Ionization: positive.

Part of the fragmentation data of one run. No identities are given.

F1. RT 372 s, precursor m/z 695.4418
small peaks [<10%]: [133.087, 177.111, 89.060, 692.429, 684.953, 684.451, 243.153, 693.380, 289.164, 134.091, 117.092, 166.087, 221.135, 662.429, 315.291, 208.129, 155.102, 331.165]
mid-size peaks [10-30%]: [692.957]
big peaks [>30%]: [695.438, 693.473]

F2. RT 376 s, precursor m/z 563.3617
small peaks [<10%]: [561.388, 560.350, 89.061, 560.878, 221.139, 552.368, 155.099, 552.870, 199.126, 85.102, 87.045, 243.151, 117.091, 99.119, 461.273, 124.081, 461.768, 80.056, 472.292]
mid-size peaks [10-30%]: [133.085, 177.113]
big peaks [>30%]: [563.358]

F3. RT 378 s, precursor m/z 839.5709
small peaks [<10%]: [837.551, 835.622, 836.615, 837.626, 836.572, 497.391, 393.308, 836.516, 133.086]
big peaks [>30%]: [839.572]

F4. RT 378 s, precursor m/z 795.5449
small peaks [<10%]: [793.529, 791.587, 134.090, 282.281, 769.459]
big peaks [>30%]: [795.544]

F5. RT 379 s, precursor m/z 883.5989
small peaks [<10%]: [879.651, 881.578, 880.657, 881.650, 880.562]
big peaks [>30%]: [883.597]

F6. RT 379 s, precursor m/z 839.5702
small peaks [<10%]: [837.549, 835.617, 836.615, 184.075, 837.490, 259.157]
big peaks [>30%]: [839.570]

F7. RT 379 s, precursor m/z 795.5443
small peaks [<10%]: [793.529, 791.596, 792.591, 133.086, 393.309, 89.061, 791.460, 793.444, 793.600, 793.274]
big peaks [>30%]: [795.544]

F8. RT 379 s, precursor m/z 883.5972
small peaks [<10%]: [879.639, 881.591, 880.647]
big peaks [>30%]: [883.595]

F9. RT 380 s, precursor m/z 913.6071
small peaks [<10%]: [909.651, 910.657, 911.650, 89.057, 133.096]
big peaks [>30%]: [913.607]

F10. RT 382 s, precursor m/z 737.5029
big peaks [>30%]: [737.503]

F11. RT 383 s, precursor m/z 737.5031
small peaks [<10%]: [734.555]
big peaks [>30%]: [737.503]

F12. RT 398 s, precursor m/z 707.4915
small peaks [<10%]: [704.539]
big peaks [>30%]: [707.492]

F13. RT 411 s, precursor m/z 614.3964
small peaks [<10%]: [611.906, 89.061, 221.136, 611.389, 333.191, 603.403, 611.438, 133.085, 119.084, 147.119, 394.224, 612.895, 123.081, 232.138, 398.252, 377.224, 131.072, 401.754, 199.064]
mid-size peaks [10-30%]: [177.115, 612.420]
big peaks [>30%]: [614.394]

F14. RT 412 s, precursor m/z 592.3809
small peaks [<10%]: [411.361, 177.110, 133.087, 142.093, 144.083, 590.536, 210.115, 127.083]
mid-size peaks [10-30%]: [589.893]
big peaks [>30%]: [589.427, 592.379, 590.428]

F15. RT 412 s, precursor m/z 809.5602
small peaks [<10%]: [807.525, 805.610, 805.489, 184.075, 294.203, 391.290, 807.454, 806.458, 228.916, 355.284, 437.308, 806.508, 436.356, 417.313, 245.138, 370.363, 441.316, 307.178, 439.302, 701.430, 807.751]
big peaks [>30%]: [809.560]

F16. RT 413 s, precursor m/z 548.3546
small peaks [<10%]: [546.364, 545.872, 393.342, 210.118, 89.062, 177.111, 155.098, 537.359, 232.132, 537.859, 133.086, 166.090, 396.362, 207.059, 276.158, 254.143, 439.242, 117.092, 395.232]
mid-size peaks [10-30%]: [545.401, 546.406]
big peaks [>30%]: [548.354]

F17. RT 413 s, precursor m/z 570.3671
small peaks [<10%]: [568.389, 177.110, 567.880, 567.358, 155.101, 133.086, 89.058, 567.431, 559.372, 276.156, 188.102, 243.155, 87.045, 285.285, 560.378, 396.384, 552.383, 313.167, 312.249, 330.737, 411.367]
big peaks [>30%]: [570.366]

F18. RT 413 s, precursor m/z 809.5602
small peaks [<10%]: [807.520, 805.519, 807.488, 390.310, 806.570, 319.228, 184.077, 391.296, 541.286, 392.308, 804.588, 465.249, 479.354, 805.605, 355.279, 274.213, 556.859, 436.346, 541.316, 560.308, 595.443]
big peaks [>30%]: [809.562]

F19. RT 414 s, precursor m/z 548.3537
small peaks [<10%]: [89.060, 545.879, 537.363, 133.085, 177.111, 537.862, 330.236, 232.125, 285.277, 221.137, 144.076, 256.262, 439.251, 155.098, 393.343, 243.136, 125.098, 164.105, 188.103]
mid-size peaks [10-30%]: [545.402, 546.406]
big peaks [>30%]: [548.356]

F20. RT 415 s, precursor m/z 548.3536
small peaks [<10%]: [537.364, 133.087, 537.856, 545.882, 210.120, 439.255, 177.112, 545.848, 286.212, 439.751, 538.363, 188.098, 312.126, 308.726, 232.130, 89.061, 144.075, 393.342, 87.044]
mid-size peaks [10-30%]: [546.402]
big peaks [>30%]: [548.353, 545.401]

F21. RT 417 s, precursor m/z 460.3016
small peaks [<10%]: [457.346, 89.061, 177.113, 458.361, 166.091, 449.311, 457.290, 457.797, 124.081, 221.140, 146.094, 153.090, 102.067, 155.099, 85.102, 210.122, 415.367, 351.697, 243.150, 199.121]
mid-size peaks [10-30%]: [133.085]
big peaks [>30%]: [460.301]

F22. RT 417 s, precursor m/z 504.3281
small peaks [<10%]: [502.378, 133.084, 89.060, 493.335, 493.838, 501.813, 188.105, 243.145, 210.116, 177.115, 501.843, 221.137, 166.086, 395.727, 395.222, 144.076, 232.128, 199.127, 471.318, 124.077]
mid-size peaks [10-30%]: [501.375]
big peaks [>30%]: [504.327]

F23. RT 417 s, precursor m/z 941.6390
small peaks [<10%]: [937.688, 938.692, 939.616, 939.682, 938.615, 89.060]
big peaks [>30%]: [941.637]

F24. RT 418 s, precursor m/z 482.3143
small peaks [<10%]: [89.059, 479.806, 479.312, 479.338, 177.111, 166.089, 133.085, 221.136, 85.103, 199.123, 210.114, 471.323, 155.103, 283.177, 373.708, 124.081, 480.347, 373.211, 396.362, 385.250, 102.067]
big peaks [>30%]: [482.315]

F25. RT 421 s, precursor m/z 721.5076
small peaks [<10%]: [718.559]
big peaks [>30%]: [721.508]

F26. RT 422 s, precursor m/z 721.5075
small peaks [<10%]: [718.556]
big peaks [>30%]: [721.507]

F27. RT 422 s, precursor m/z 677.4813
small peaks [<10%]: [674.534]
big peaks [>30%]: [677.481]

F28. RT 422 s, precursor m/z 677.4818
small peaks [<10%]: [674.535]
big peaks [>30%]: [677.482]

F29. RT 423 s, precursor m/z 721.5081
big peaks [>30%]: [721.508]

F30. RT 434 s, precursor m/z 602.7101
small peaks [<10%]: [188.105, 89.060, 177.112, 601.053, 133.087, 599.408, 232.128, 221.137, 595.387, 85.102, 600.420, 210.117, 166.092, 276.160, 144.075, 323.853, 178.115, 377.221, 520.642, 254.143, 600.718]
big peaks [>30%]: [602.707]

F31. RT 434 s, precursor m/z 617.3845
small peaks [<10%]: [245.937, 89.060, 540.012, 615.726, 610.051, 615.417, 133.087, 269.937, 477.988, 144.075, 177.112, 166.088, 333.189, 413.974, 267.937, 329.954, 373.968, 614.438, 247.929, 615.462, 274.939]
big peaks [>30%]: [617.383]

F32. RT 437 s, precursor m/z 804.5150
small peaks [<10%]: [283.263, 133.085, 177.112, 89.060, 221.140, 284.263, 265.166, 794.025, 551.303, 184.074, 801.489, 377.213, 333.186, 309.193, 793.504, 344.255, 313.315, 243.151, 117.091]
mid-size peaks [10-30%]: [802.537, 802.033]
big peaks [>30%]: [804.514]

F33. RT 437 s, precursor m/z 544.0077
small peaks [<10%]: [89.060, 133.085, 542.005, 166.091, 542.345, 177.110, 232.131, 541.354, 188.102, 540.859, 124.080, 155.099, 525.290, 254.141, 541.393, 210.117, 175.093, 461.930, 536.687, 283.175, 462.268]
big peaks [>30%]: [544.006]

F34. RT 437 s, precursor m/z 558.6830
small peaks [<10%]: [133.085, 188.104, 177.114, 89.059, 556.675, 166.091, 232.128, 557.010, 210.116, 221.140, 144.078, 85.100, 322.245, 551.348, 146.092, 300.227, 555.378, 556.384, 254.143, 544.339, 168.109]
big peaks [>30%]: [558.681]

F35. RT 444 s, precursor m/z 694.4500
small peaks [<10%]: [692.470, 691.498, 133.087, 177.112, 89.061, 683.463, 221.137, 683.963, 232.133, 243.151, 283.267, 265.164, 684.460, 85.103, 199.128, 300.231, 124.083, 313.314, 155.098, 357.340]
mid-size peaks [10-30%]: [691.971]
big peaks [>30%]: [694.448]

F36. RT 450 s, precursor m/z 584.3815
small peaks [<10%]: [581.906, 89.060, 582.406, 133.084, 177.112, 573.392, 573.897, 232.129, 581.374, 166.091, 199.127, 188.105, 221.140, 155.098, 461.269, 265.164, 276.158, 254.141, 574.404, 210.114, 377.217]
big peaks [>30%]: [584.382]

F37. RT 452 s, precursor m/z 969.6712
small peaks [<10%]: [965.712, 966.716, 967.727]
big peaks [>30%]: [969.670]

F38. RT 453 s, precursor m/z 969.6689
small peaks [<10%]: [965.719, 967.660, 966.711]
big peaks [>30%]: [969.669]

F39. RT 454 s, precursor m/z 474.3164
small peaks [<10%]: [133.084, 177.114, 89.058, 155.099, 309.278, 85.101, 351.696, 199.127, 463.312, 471.360, 87.045, 168.112, 471.325, 188.103, 146.094, 243.154, 178.120, 362.220, 221.141, 124.079, 351.196]
big peaks [>30%]: [474.317]

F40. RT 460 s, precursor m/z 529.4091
small peaks [<10%]: [527.391, 509.382, 339.288, 467.350, 526.382, 526.826, 526.332, 227.126, 151.109, 245.136, 247.118, 233.191, 177.111, 171.103, 166.083, 227.205, 283.291, 187.148, 175.143, 133.082, 239.182]
big peaks [>30%]: [529.408]

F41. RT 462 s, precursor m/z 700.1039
small peaks [<10%]: [683.530, 89.060, 685.763, 697.420, 693.438, 358.778, 113.133, 685.443, 221.139, 377.214, 86.106, 693.121, 696.491, 697.491, 117.090, 402.790, 336.261, 670.876, 424.303]
mid-size peaks [10-30%]: [698.458, 133.084]
big peaks [>30%]: [700.104]

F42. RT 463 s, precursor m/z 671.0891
small peaks [<10%]: [177.112, 133.084, 89.061, 663.426, 667.510, 336.257, 377.216, 85.103, 210.112, 664.110, 102.068, 87.045, 124.081, 188.109, 301.844, 144.079, 380.280, 415.236, 276.168]
mid-size peaks [10-30%]: [669.436, 669.100]
big peaks [>30%]: [671.087]

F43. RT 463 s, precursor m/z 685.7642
small peaks [<10%]: [133.087, 177.112, 89.062, 683.531, 210.113, 188.102, 232.131, 221.138, 678.103, 336.265, 166.089, 682.458, 683.403, 683.581, 313.308, 144.074, 102.070, 117.091, 670.748]
mid-size peaks [10-30%]: [684.115, 683.777]
big peaks [>30%]: [685.762]

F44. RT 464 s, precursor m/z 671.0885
small peaks [<10%]: [663.759, 89.059, 133.085, 166.092, 397.221, 221.138, 210.116, 669.517, 199.092, 177.114, 265.143, 254.144, 668.742, 229.129, 663.430, 232.128, 667.453, 664.428]
mid-size peaks [10-30%]: [669.100, 669.439]
big peaks [>30%]: [671.088]

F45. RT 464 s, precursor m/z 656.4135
small peaks [<10%]: [133.087, 89.059, 177.113, 210.115, 648.751, 166.089, 144.077, 87.046, 232.128, 649.419, 117.090, 141.165, 653.459, 221.140, 257.248, 649.090, 595.481, 397.222, 639.494]
mid-size peaks [10-30%]: [654.425, 654.760]
big peaks [>30%]: [656.411]

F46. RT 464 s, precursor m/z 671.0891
small peaks [<10%]: [89.061, 188.104, 133.085, 177.114, 663.766, 336.262, 323.851, 144.075, 663.421, 166.090, 232.128, 667.505, 639.347, 117.088, 375.197, 668.457, 641.409, 653.469, 669.499]
mid-size peaks [10-30%]: [669.099, 669.433]
big peaks [>30%]: [671.089]

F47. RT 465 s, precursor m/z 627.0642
small peaks [<10%]: [625.409, 625.071, 133.085, 89.060, 177.114, 624.031, 254.138, 619.401, 85.102, 235.792, 221.137, 144.077, 117.090, 619.726, 232.130, 623.026, 358.275, 421.240, 134.088, 324.184, 309.172]
big peaks [>30%]: [627.061]

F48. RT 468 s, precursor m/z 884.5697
small peaks [<10%]: [881.610, 177.113, 133.086, 89.059, 852.060, 851.556, 873.584, 852.565, 227.207, 117.088, 377.218, 341.341, 874.566, 862.562, 455.344, 146.092, 221.135]
mid-size peaks [10-30%]: [880.605, 882.091, 882.595]
big peaks [>30%]: [884.568]

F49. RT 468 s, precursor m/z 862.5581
small peaks [<10%]: [89.060, 133.083, 177.111, 312.300, 859.556, 199.127, 829.555, 333.190, 221.139, 227.199, 309.187, 830.542, 265.161, 161.115, 859.501, 377.214]
mid-size peaks [10-30%]: [860.580, 860.078]
big peaks [>30%]: [862.555]

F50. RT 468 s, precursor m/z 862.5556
small peaks [<10%]: [177.113, 133.085, 829.551, 89.061, 265.169, 851.560, 830.048, 221.141, 858.604, 385.372, 859.549, 117.090, 243.151, 312.294, 852.073]
mid-size peaks [10-30%]: [860.578, 860.077]
big peaks [>30%]: [862.555]

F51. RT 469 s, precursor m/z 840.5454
small peaks [<10%]: [838.063, 836.584, 837.579, 177.112, 89.059, 133.085, 221.137, 243.151, 341.345, 265.167, 830.058, 714.428, 102.066, 85.097]
mid-size peaks [10-30%]: [838.568]
big peaks [>30%]: [840.543]

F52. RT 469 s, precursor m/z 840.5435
small peaks [<10%]: [837.583, 133.085, 177.111, 89.060, 807.539, 221.138, 341.341, 808.033, 830.556, 829.545, 265.163, 830.052, 243.154]
mid-size peaks [10-30%]: [838.565, 838.066, 836.578]
big peaks [>30%]: [840.543]

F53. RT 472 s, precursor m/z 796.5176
small peaks [<10%]: [793.558, 133.085, 89.060, 177.113, 221.140, 764.016, 763.508, 786.022, 785.535, 385.360, 764.510, 341.344, 175.094, 265.164, 243.152]
mid-size peaks [10-30%]: [792.553, 794.543, 794.037]
big peaks [>30%]: [796.516]

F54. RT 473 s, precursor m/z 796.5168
small peaks [<10%]: [793.557, 89.059, 177.113, 133.085, 763.519, 764.015, 221.139, 243.152, 786.029, 380.282, 786.529, 265.166, 764.519, 117.090, 85.101, 377.218, 131.069]
mid-size peaks [10-30%]: [792.554, 794.544, 794.039]
big peaks [>30%]: [796.516]

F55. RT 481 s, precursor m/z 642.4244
small peaks [<10%]: [639.945, 640.446, 133.086, 177.113, 89.061, 631.434, 631.934, 221.139, 609.431, 166.091, 199.127, 377.213, 155.097, 632.439, 609.920, 385.367, 505.296]
big peaks [>30%]: [642.425]

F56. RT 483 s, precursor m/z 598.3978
small peaks [<10%]: [596.421, 133.085, 595.921, 89.060, 587.409, 177.113, 587.912, 565.390, 232.128, 210.116, 155.101, 166.090, 565.895, 588.405, 461.267, 336.255]
big peaks [>30%]: [598.398]

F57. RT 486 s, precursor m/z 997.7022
small peaks [<10%]: [993.745, 994.755]
big peaks [>30%]: [997.701]

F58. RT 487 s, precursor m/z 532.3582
small peaks [<10%]: [89.059, 133.086, 521.373, 177.112, 166.091, 395.228, 529.880, 521.865, 232.131, 188.104, 243.150, 144.077, 530.381, 199.130, 221.136, 525.295]
big peaks [>30%]: [532.358]

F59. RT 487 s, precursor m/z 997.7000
small peaks [<10%]: [993.751, 994.759, 993.662, 995.692, 994.658, 133.088]
big peaks [>30%]: [997.701]

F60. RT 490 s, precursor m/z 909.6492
small peaks [<10%]: [905.704]
big peaks [>30%]: [909.648]
